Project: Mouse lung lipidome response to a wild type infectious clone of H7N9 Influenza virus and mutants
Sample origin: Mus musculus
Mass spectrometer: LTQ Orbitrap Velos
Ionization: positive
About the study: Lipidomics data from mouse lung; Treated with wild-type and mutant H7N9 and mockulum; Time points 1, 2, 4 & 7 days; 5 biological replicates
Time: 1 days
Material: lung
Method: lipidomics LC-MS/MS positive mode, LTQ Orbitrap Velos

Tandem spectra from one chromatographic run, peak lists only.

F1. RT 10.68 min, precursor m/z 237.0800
116.9683(100)
134.9788(12)
152.9893(4)
195.0362(95)
237.0836(5)

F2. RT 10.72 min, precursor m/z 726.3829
271.1307(19)
361.2322(16)
390.3004(18)
460.9681(15)
521.3191(19)
532.4465(17)
541.5262(61)
565.2461(19)
585.6135(35)
621.6560(20)
627.1905(20)
628.5204(50)
629.1453(15)
639.2355(24)
659.2241(36)
663.4026(26)
667.2158(48)
668.3536(38)
669.3156(31)
677.2345(27)
685.5308(36)
688.4117(22)
690.3652(100)
707.6127(25)
708.6545(65)
709.6785(54)
711.1030(20)
724.4797(16)

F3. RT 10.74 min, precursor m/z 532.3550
319.1097(4)
375.1725(100)
431.2351(79)
487.2976(28)
532.3549(5)

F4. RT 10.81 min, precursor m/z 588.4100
163.0462(13)
281.2453(6)
296.2269(6)
322.0810(7)
447.3009(6)
453.2675(6)
487.3386(26)
488.3236(21)
489.3476(10)
490.3996(18)
491.4611(10)
500.4409(6)
507.4936(14)
522.1301(8)
525.2746(7)
527.3958(27)
528.3608(13)
531.2408(41)
532.2492(29)
543.2114(100)
544.3326(14)
545.3740(25)
547.2687(14)
547.9725(7)
560.3344(11)
561.2938(6)
570.3914(62)
571.3728(10)

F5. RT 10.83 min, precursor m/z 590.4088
139.0165(21)
149.0180(13)
207.0960(27)
307.1486(16)
325.1287(14)
358.4046(16)
403.1945(15)
449.4352(17)
485.2975(38)
487.2606(38)
490.4602(27)
492.2988(16)
503.1501(31)
509.3109(16)
525.8541(17)
527.4205(74)
529.1625(35)
530.2278(71)
531.0651(21)
532.9871(99)
545.3032(74)
546.2562(47)
547.2547(56)
549.2599(44)
555.3107(25)
559.4253(14)
572.4902(100)
573.4851(72)

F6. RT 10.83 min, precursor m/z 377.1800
263.0466(4)
264.0501(13)
265.0524(18)
319.1104(3)
320.1131(32)
321.1154(80)
377.1787(100)

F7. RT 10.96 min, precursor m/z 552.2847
331.1307(12)
339.0397(3)
377.0920(7)
387.1937(25)
395.1020(55)
433.1541(19)
451.1646(100)

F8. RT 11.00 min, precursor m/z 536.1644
149.0450(55)
167.0555(12)
184.0722(2)
221.0839(11)
223.0643(9)
225.0430(4)
239.0963(4)
263.0329(2)
281.0514(76)
299.0622(100)
326.9662(6)
341.0169(10)
344.9762(24)
355.0721(3)
359.0286(14)
375.1594(2)
376.1733(3)
377.1804(5)
378.1815(9)
379.1828(5)
415.0371(45)
433.2438(4)
434.2458(7)
435.2457(7)
483.9753(2)
491.3123(3)
503.1117(3)

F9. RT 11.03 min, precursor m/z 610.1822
149.0449(16)
167.0556(4)
221.0844(29)
225.0434(3)
239.0951(16)
266.9984(4)
281.0515(15)
285.0098(29)
299.0621(20)
344.9759(5)
355.0702(100)
400.9851(12)
415.0371(10)
418.9952(8)
425.3268(3)
508.2700(2)

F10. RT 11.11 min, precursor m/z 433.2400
98.9843(100)
208.9530(19)
210.9501(28)
244.9966(3)
320.1121(5)
320.9206(4)
321.1141(4)
322.9166(2)
376.1754(6)
377.0917(4)
377.1788(18)

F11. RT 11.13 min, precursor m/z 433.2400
127.1078(3)
141.1335(8)
210.9902(2)
268.9700(4)
275.1330(3)
289.2006(5)
318.9653(4)
320.8876(40)
321.9968(6)
322.8611(33)
323.8594(3)
373.2867(3)
376.1904(25)
377.1682(100)
378.0754(4)
387.6896(4)
388.3344(4)
391.8761(2)
415.2971(11)
416.3152(5)
424.9167(2)

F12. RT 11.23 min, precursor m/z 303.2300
137.0726(2)
161.1546(3)
167.1304(3)
169.1370(3)
173.0872(2)
175.1497(4)
183.1053(5)
187.0614(6)
189.1014(5)
197.1945(2)
199.1279(2)
201.1316(9)
203.2022(2)
205.1732(3)
215.1825(4)
219.1412(4)
221.1219(3)
233.1676(3)
241.2173(2)
243.1103(8)
247.1217(5)
257.2285(12)
261.2731(2)
267.1807(41)
275.2465(2)
285.1802(100)
286.1322(6)
